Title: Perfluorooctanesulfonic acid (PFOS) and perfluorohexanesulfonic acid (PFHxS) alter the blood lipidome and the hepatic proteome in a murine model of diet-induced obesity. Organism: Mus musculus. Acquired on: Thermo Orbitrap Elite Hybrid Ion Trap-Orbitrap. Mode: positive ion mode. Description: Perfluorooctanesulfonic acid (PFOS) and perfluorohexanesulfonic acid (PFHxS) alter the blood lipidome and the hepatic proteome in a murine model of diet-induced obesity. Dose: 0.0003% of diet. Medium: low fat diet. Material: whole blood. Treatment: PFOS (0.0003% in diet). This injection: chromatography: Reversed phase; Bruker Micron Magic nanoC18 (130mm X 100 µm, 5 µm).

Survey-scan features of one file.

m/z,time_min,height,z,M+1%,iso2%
814.630,45.24,3.0e3,-,-,-
1098.234,45.24,2.9e3,-,-,-
1025.213,45.24,2.8e3,-,-,-
605.120,45.24,2.7e3,-,-,-
567.269,45.31,5.0e3,-,-,-
354.542,45.31,2.0e3,-,-,-
385.117,45.38,4.4e3,-,-,-
383.331,45.46,3.0e4,1,24,-
365.320,45.46,1.3e4,1,23,-
544.135,45.53,5.6e3,-,-,-
429.530,45.53,2.8e3,-,-,-
523.261,45.53,2.2e3,-,-,-
523.114,45.60,2.0e4,-,-,-
576.158,45.60,8.4e3,-,-,-
562.143,45.60,7.8e3,1,48,-
536.966,45.60,4.0e3,-,-,-
399.399,45.60,3.3e3,-,-,-
641.087,45.60,2.7e3,-,-,-
538.143,45.66,5.6e3,-,-,-
411.132,45.66,3.4e3,-,-,-
577.089,45.66,3.3e3,-,-,-
610.985,45.66,3.1e3,-,-,-
751.192,45.66,2.9e3,-,-,-
531.101,45.66,2.7e3,-,-,-
507.065,45.66,2.3e3,-,-,-
429.707,45.73,3.1e3,-,-,-
429.678,45.80,3.6e3,-,-,-
476.039,45.80,3.5e3,-,-,-
429.563,45.87,2.8e3,-,-,-
427.923,45.94,1.1e4,-,-,-
980.275,45.94,6.5e3,-,-,-
524.114,45.94,5.6e3,-,-,-
416.072,45.94,5.4e3,-,-,-
726.140,45.94,5.3e3,-,-,-
1151.322,45.94,4.5e3,-,-,-
691.135,45.94,4.3e3,-,-,-
609.987,45.94,3.6e3,-,-,-
421.992,45.94,3.4e3,-,-,-
908.236,45.94,2.9e3,-,-,-
428.601,45.94,2.3e3,-,-,-
